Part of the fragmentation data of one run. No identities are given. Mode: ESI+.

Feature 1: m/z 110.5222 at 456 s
56.965 36
69.045 73
72.938 72
77.999 116
87.004 999
88.005 400
90.948 62
96.010 94
97.010 216
99.014 77

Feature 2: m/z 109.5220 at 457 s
69.045 40
72.938 38
77.999 145
86.007 40
87.004 999
90.948 31
96.010 142
98.014 53

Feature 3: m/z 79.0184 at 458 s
61.011 271
63.995 52
63.998 395
70.259 205
79.022 999

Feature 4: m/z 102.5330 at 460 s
56.965 999
70.013 95
79.018 364
88.024 179

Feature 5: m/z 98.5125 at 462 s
56.965 999
57.045 209
70.066 77
82.912 38

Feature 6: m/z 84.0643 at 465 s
56.050 999

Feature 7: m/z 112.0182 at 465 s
56.965 117
61.040 35
77.013 143
79.997 43
84.081 33
88.005 99
89.002 999
98.008 612
101.011 51
112.018 296

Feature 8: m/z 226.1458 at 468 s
56.966 124
57.071 69
71.086 33
83.086 31
131.002 37
149.012 239
184.941 47
193.946 67
199.055 416
206.060 999

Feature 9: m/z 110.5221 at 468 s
56.965 48
69.045 97
72.938 74
77.999 85
87.004 999
88.005 552
93.045 38
96.010 165
97.010 345
99.014 58

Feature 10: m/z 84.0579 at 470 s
50.026 37
56.050 615
84.056 999

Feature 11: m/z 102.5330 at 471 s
56.965 999
70.013 123
79.018 526
88.024 267

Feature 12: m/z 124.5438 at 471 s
83.061 999
84.045 172
84.056 262
107.061 273

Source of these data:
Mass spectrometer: Q Exactive Plus
Method: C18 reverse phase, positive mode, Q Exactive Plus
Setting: city: Blue Springs
Extract: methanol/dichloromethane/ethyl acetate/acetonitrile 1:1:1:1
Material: backyard soil
State: MO
Title: Universtiy of Oklahoma USA soils 2019
Accession: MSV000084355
